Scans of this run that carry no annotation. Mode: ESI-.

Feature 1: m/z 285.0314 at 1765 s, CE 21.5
(70.9218 | 0.03) (70.9260 | 0.04) (112.9841 | 0.16) (158.8892 | 0.11) (252.8768 | 1.00)

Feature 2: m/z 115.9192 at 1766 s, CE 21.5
(99.9242 | 0.13) (115.9193 | 1.00)

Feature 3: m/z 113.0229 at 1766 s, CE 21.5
(68.9942 | 1.00)

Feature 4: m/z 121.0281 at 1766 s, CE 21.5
(70.6060 | 0.21) (98.2686 | 0.03) (121.0281 | 1.00)

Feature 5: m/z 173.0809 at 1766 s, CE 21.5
(70.9598 | 0.16) (70.9640 | 0.15) (73.9060 | 0.05) (76.9575 | 0.08) (78.9530 | 0.07) (80.8774 | 0.05)
(105.0991 | 0.05) (111.0801 | 0.61) (112.9845 | 0.11) (129.8780 | 0.12) (173.0808 | 1.00)

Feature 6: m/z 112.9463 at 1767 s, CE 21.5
(68.9942 | 1.00)

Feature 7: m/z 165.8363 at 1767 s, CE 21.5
(50.9414 | 0.04) (165.8361 | 1.00)

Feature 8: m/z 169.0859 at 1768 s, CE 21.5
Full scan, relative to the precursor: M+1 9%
(71.0486 | 0.08) (125.0595 | 0.11) (125.0957 | 1.00) (134.8642 | 0.11) (138.9843 | 0.05) (169.0857 | 0.31)

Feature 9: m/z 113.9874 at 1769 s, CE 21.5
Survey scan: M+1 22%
(59.0486 | 0.06) (68.9941 | 1.00) (69.9975 | 0.80) (97.9297 | 0.05) (113.9873 | 0.19)

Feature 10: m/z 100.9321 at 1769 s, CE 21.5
(51.9979 | 0.02) (100.9320 | 1.00)

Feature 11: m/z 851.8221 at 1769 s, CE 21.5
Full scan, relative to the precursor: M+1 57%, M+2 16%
(69.8737 | 0.03) (94.6431 | 0.01) (94.6498 | 0.06) (807.8331 | 0.03) (851.8216 | 1.00)

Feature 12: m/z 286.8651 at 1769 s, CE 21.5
(112.9840 | 0.05) (160.8870 | 0.08) (254.8750 | 1.00) (255.8753 | 0.03)

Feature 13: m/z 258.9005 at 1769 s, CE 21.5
(70.0234 | 0.04) (99.0874 | 0.04) (99.9241 | 0.05) (164.8879 | 0.61) (177.8796 | 0.05) (181.2083 | 0.04)
(200.8580 | 1.00) (208.8878 | 0.05) (226.8081 | 0.05)

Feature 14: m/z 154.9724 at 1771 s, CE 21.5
(58.9899 | 0.11) (60.9856 | 0.29) (68.9942 | 0.21) (71.0490 | 0.08) (111.0797 | 0.03) (112.9841 | 1.00)

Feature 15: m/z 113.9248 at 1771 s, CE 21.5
(59.0488 | 0.07) (68.9942 | 1.00) (69.9975 | 0.89) (113.9248 | 0.25)

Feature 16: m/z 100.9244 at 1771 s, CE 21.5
(60.0485 | 0.03) (98.8896 | 0.03) (100.9245 | 1.00)

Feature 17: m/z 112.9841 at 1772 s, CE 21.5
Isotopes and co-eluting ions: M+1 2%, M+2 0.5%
(68.9942 | 1.00) (112.9841 | 0.10)

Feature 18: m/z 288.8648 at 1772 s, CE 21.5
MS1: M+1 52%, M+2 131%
(162.8871 | 0.10) (256.8748 | 1.00)

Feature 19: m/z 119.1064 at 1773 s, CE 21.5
(61.9868 | 0.36) (69.9044 | 1.00) (69.9087 | 0.77) (100.9241 | 0.32)

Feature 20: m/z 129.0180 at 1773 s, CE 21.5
(71.0000 | 1.00) (72.9184 | 0.15) (75.0137 | 0.15) (85.0280 | 0.24) (85.9383 | 0.17) (90.0887 | 0.15)
(109.1195 | 0.14) (129.0178 | 0.25)

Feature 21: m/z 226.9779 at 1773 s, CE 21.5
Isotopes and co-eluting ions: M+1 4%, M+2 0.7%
(68.9942 | 0.07) (112.9841 | 1.00)

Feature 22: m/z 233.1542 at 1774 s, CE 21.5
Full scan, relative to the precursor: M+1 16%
(83.0487 | 0.03) (112.9842 | 0.08) (137.0026 | 0.02) (138.9986 | 0.28) (157.8844 | 0.02) (158.8844 | 0.01)
(159.8922 | 0.03) (165.0182 | 0.02) (169.1973 | 0.01) (188.9417 | 0.04) (200.9395 | 0.05) (201.8792 | 0.02)
(201.9393 | 0.08) (233.1542 | 1.00)

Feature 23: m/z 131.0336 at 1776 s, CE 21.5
(85.0644 | 0.40) (87.0436 | 1.00) (99.9242 | 0.60) (113.9248 | 0.96) (131.0335 | 0.63)

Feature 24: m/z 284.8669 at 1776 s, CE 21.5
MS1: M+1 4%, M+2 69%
(112.9839 | 0.11) (158.8891 | 0.11) (252.8767 | 1.00) (284.8662 | 0.03)

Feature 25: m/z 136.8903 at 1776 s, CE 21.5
(93.0331 | 0.09) (93.0442 | 0.07) (136.8904 | 1.00)

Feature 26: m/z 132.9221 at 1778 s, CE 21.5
(100.9320 | 0.05) (115.9192 | 1.00) (116.9196 | 0.05) (132.9220 | 0.21)

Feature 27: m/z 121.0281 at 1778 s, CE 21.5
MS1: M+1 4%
(51.1439 | 0.03) (70.9587 | 0.05) (70.9629 | 0.10) (103.2867 | 0.03) (104.6153 | 0.02) (114.1985 | 0.02)
(121.0281 | 1.00)

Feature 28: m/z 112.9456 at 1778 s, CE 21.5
(68.9942 | 1.00)

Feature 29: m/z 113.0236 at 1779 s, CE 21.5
(68.9942 | 1.00)

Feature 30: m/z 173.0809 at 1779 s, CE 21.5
(59.0121 | 0.08) (61.9868 | 0.07) (111.0799 | 0.58) (112.9841 | 0.16) (129.0909 | 0.08) (129.8779 | 0.14)
(145.0858 | 0.05) (173.0806 | 1.00)

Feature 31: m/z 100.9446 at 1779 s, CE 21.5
(65.0910 | 0.03) (100.9445 | 1.00)

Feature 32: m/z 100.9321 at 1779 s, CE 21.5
(70.9389 | 0.06) (70.9431 | 0.05) (100.9320 | 1.00)

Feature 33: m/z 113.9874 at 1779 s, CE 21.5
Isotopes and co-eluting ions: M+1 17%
(57.0329 | 0.05) (59.0487 | 0.05) (68.9942 | 1.00) (69.9975 | 1.00) (97.9299 | 0.04) (113.9875 | 0.21)

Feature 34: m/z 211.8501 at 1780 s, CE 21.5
(118.9229 | 0.04) (179.8582 | 1.00) (180.8581 | 0.38) (211.8485 | 0.15)

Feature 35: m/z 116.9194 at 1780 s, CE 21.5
(73.0278 | 0.09) (99.9242 | 1.00) (100.9241 | 0.08)

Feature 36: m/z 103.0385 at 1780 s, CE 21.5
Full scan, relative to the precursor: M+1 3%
(57.0331 | 1.00) (59.0487 | 0.37) (61.9869 | 0.14) (103.0387 | 0.27)

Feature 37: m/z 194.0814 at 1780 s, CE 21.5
(70.9186 | 0.12) (91.9298 | 0.25) (92.9273 | 0.08) (93.9454 | 0.05) (101.0368 | 0.15) (103.9297 | 0.09)
(105.9455 | 0.05) (112.9841 | 0.30) (147.9198 | 0.30) (149.9358 | 0.20) (161.8885 | 0.22) (162.8883 | 0.13)
(178.8574 | 0.06) (194.0813 | 1.00)

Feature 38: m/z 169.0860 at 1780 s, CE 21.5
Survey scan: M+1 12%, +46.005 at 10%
(111.8608 | 0.05) (125.0957 | 1.00) (126.0998 | 0.05) (134.8639 | 0.10) (169.0858 | 0.40)

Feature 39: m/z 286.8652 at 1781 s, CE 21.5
(112.9845 | 0.04) (160.8877 | 0.10) (254.8751 | 1.00) (255.8758 | 0.04) (286.8655 | 0.05)

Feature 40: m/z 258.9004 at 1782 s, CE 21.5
(56.9488 | 0.04) (112.9848 | 0.04) (164.8880 | 0.69) (200.8581 | 1.00) (226.8099 | 0.06)

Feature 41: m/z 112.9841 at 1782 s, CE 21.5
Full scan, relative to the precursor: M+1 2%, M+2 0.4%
(68.9942 | 1.00) (112.9841 | 0.10)

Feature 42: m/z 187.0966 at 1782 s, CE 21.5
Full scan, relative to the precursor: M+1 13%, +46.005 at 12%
(71.0485 | 0.15) (99.9245 | 0.04) (125.0958 | 0.46) (142.8971 | 0.11) (143.8978 | 0.09) (158.8919 | 0.12)
(159.8929 | 0.19) (187.0967 | 1.00)

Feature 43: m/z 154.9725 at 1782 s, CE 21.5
(58.9899 | 0.11) (60.9855 | 0.25) (68.9941 | 0.17) (112.9841 | 1.00)

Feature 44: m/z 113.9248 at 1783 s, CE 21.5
(59.0485 | 0.04) (68.9942 | 1.00) (69.9975 | 0.88) (71.0166 | 0.10) (113.9247 | 0.23)

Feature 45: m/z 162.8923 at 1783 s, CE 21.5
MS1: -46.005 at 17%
(99.9244 | 0.04) (101.9224 | 0.06) (102.8606 | 0.04) (118.9907 | 0.05) (119.0486 | 0.08) (162.8925 | 1.00)

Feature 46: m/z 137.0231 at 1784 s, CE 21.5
(65.9458 | 0.18) (93.0329 | 0.82) (93.0441 | 0.63) (110.8757 | 0.17) (137.0231 | 1.00)

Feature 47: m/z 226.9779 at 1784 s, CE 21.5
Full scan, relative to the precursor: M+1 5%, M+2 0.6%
(68.9942 | 0.08) (112.9841 | 1.00)

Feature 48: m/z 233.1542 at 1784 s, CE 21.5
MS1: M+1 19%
(83.0486 | 0.02) (112.9839 | 0.07) (137.0030 | 0.03) (138.9987 | 0.20) (159.8922 | 0.01) (186.1829 | 0.01)
(188.9418 | 0.04) (200.9394 | 0.04) (201.8795 | 0.03) (201.9403 | 0.05) (233.1543 | 1.00)

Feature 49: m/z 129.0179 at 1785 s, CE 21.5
(61.9868 | 0.52) (76.0971 | 0.34) (85.0226 | 0.37) (85.0279 | 1.00) (129.0181 | 0.59)

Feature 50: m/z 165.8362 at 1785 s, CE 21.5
(84.0316 | 0.06) (122.0323 | 0.06) (165.8364 | 1.00)

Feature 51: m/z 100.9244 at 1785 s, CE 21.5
(91.0467 | 0.04) (100.9244 | 1.00)

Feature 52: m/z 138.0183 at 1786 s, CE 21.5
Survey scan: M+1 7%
(78.0946 | 0.04) (96.9585 | 0.05) (108.0200 | 0.08) (138.0183 | 1.00)

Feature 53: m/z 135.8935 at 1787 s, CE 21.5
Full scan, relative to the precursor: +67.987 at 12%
(71.0302 | 0.28) (75.0717 | 0.05) (85.9374 | 0.05) (93.0439 | 0.06) (135.8934 | 1.00)

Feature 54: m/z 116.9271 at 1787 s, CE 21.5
(70.9034 | 0.01) (73.0278 | 0.01) (99.9242 | 0.09) (100.9244 | 0.01) (116.9270 | 1.00)

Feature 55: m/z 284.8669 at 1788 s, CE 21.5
(112.9842 | 0.11) (158.8893 | 0.08) (252.8768 | 1.00)

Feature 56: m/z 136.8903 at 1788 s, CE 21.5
(71.8982 | 0.02) (93.0330 | 0.11) (93.0443 | 0.07) (101.8779 | 0.02) (120.1510 | 0.02) (136.8903 | 1.00)

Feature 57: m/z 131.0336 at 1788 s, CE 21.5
(85.0644 | 0.60) (87.0435 | 1.00) (99.9239 | 0.44) (113.9246 | 0.83) (131.0341 | 0.62)

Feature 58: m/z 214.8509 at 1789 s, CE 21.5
(182.8587 | 1.00) (214.8491 | 0.16)

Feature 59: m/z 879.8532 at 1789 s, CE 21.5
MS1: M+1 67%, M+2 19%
(158.9603 | 0.01) (354.3535 | 0.01) (509.8117 | 0.01) (835.8641 | 0.02) (879.8533 | 1.00)

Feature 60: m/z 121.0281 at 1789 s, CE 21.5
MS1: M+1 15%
(50.0586 | 0.03) (61.9866 | 0.03) (70.9594 | 0.13) (70.9636 | 0.05) (121.0280 | 1.00)

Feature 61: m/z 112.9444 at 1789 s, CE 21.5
(68.9942 | 1.00)

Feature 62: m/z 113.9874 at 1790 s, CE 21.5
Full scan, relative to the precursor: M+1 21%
(59.0486 | 0.06) (68.9942 | 1.00) (69.9975 | 0.93) (113.9875 | 0.18)

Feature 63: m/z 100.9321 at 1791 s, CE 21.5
(99.9242 | 0.33) (100.9244 | 0.52) (100.9320 | 1.00) (100.9445 | 0.72) (100.9661 | 0.02)

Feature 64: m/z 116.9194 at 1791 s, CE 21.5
(73.0278 | 0.12) (99.9242 | 1.00) (100.9243 | 0.10)

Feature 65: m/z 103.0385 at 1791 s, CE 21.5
(57.0330 | 1.00) (59.0486 | 0.23) (61.9867 | 0.10) (82.8832 | 0.07) (103.0385 | 0.30)

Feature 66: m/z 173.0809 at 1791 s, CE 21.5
(59.0123 | 0.08) (76.9575 | 0.08) (95.0508 | 0.06) (111.0801 | 0.71) (112.9841 | 0.18) (123.0755 | 0.06)
(129.8774 | 0.15) (131.8288 | 0.06) (150.8154 | 0.06) (173.0808 | 1.00)

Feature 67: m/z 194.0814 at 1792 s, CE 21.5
(91.9299 | 0.23) (93.9452 | 0.04) (101.0369 | 0.16) (103.9297 | 0.09) (105.9455 | 0.05) (112.9841 | 0.34)
(147.9198 | 0.21) (149.9355 | 0.14) (158.8452 | 0.05) (161.8882 | 0.21) (162.8876 | 0.14) (177.8588 | 0.07)
(178.8576 | 0.06) (194.0813 | 1.00)

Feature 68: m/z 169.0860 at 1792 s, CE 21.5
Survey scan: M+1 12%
(70.9611 | 0.21) (71.0487 | 0.11) (97.0641 | 0.09) (125.0590 | 0.05) (125.0958 | 1.00) (132.8662 | 0.05)
(134.8639 | 0.12) (134.8924 | 0.07) (169.0857 | 0.26)

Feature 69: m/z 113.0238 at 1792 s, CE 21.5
(68.9942 | 1.00)

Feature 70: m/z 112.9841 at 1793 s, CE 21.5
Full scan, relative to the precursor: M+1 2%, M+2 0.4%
(68.9942 | 1.00) (112.9841 | 0.09)

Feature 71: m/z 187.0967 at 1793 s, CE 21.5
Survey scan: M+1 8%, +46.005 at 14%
(125.0956 | 0.49) (126.0985 | 0.03) (130.8918 | 0.03) (142.8969 | 0.08) (142.9436 | 0.03) (143.8977 | 0.11)
(158.8919 | 0.18) (159.8926 | 0.19) (187.0966 | 1.00)

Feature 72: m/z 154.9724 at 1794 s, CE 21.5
(58.9900 | 0.15) (60.9855 | 0.27) (68.9942 | 0.17) (111.0437 | 0.03) (111.0801 | 0.04) (112.9841 | 1.00)

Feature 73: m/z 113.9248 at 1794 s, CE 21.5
(57.0330 | 0.04) (59.0485 | 0.05) (68.9942 | 1.00) (69.9975 | 0.86) (97.9297 | 0.04) (113.9248 | 0.24)

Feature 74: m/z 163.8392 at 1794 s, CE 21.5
(120.0438 | 0.05) (163.8392 | 1.00)

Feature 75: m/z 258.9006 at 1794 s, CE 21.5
(86.9383 | 0.05) (99.9245 | 0.07) (164.8879 | 0.97) (200.8581 | 1.00) (226.8084 | 0.07)

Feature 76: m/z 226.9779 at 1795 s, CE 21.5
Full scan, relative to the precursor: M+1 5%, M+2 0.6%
(68.9941 | 0.08) (112.9841 | 1.00)

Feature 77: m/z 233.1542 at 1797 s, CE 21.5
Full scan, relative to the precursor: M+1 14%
(83.0485 | 0.03) (112.9839 | 0.07) (114.1234 | 0.02) (138.9986 | 0.23) (157.8847 | 0.02) (159.0645 | 0.02)
(159.8924 | 0.02) (188.9415 | 0.05) (200.9388 | 0.08) (201.8791 | 0.03) (201.9399 | 0.06) (233.1541 | 1.00)

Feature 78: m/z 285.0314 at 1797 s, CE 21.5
(112.9841 | 0.14) (158.8891 | 0.10) (252.8767 | 1.00)

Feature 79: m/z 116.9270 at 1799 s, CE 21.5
(70.9047 | 0.02) (73.0279 | 0.01) (99.9242 | 0.09) (100.9242 | 0.01) (116.9271 | 1.00)

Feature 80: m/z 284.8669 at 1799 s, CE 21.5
(112.9843 | 0.12) (158.8891 | 0.07) (252.8769 | 1.00) (284.8660 | 0.04)

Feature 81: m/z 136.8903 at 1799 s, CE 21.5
(93.0330 | 0.12) (93.0441 | 0.09) (136.8904 | 1.00)

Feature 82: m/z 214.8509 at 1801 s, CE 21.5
(182.8587 | 1.00) (214.8487 | 0.19)

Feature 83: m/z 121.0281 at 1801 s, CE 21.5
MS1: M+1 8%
(70.0988 | 0.08) (70.1031 | 0.21) (94.0283 | 0.03) (95.0413 | 0.03) (121.0280 | 1.00)

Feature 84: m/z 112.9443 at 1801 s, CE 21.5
(68.9942 | 1.00)

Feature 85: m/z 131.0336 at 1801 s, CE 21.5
(78.0404 | 0.25) (85.0802 | 0.25) (87.0436 | 1.00) (99.9241 | 0.30) (102.1199 | 0.21) (113.9247 | 0.57)
(131.0332 | 0.53)

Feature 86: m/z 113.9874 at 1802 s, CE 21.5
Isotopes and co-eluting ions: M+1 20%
(59.0485 | 0.07) (68.9942 | 1.00) (69.9975 | 0.97) (113.9875 | 0.21)

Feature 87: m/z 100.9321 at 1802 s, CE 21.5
(99.9242 | 0.33) (100.9244 | 0.60) (100.9320 | 1.00) (100.9445 | 0.75)

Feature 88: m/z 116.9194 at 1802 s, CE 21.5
(73.0278 | 0.15) (99.9242 | 1.00) (100.9243 | 0.07)

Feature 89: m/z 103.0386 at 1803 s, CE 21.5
(57.0330 | 1.00) (59.0486 | 0.29) (103.0386 | 0.23)

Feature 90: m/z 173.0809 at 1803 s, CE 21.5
(59.0123 | 0.12) (76.9572 | 0.11) (111.0801 | 0.69) (112.9840 | 0.16) (129.0901 | 0.07) (129.8777 | 0.09)
(173.0808 | 1.00)

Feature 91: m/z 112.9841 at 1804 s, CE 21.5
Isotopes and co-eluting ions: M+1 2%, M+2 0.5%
(68.9942 | 1.00) (112.9841 | 0.10)

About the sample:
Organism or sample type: Solanum lycopersicum
Mass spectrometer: Thermo Q Exactive Plus Orbitrap
Preparation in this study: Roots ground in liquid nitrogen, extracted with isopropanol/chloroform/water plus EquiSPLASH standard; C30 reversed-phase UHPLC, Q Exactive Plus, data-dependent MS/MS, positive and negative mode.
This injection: material: roots; treatment: control (no waterlogging); method: C30 reversed phase, negative mode; strain: Moneymaker; extract: isopropanol/chloroform/methanol lipid extraction
Data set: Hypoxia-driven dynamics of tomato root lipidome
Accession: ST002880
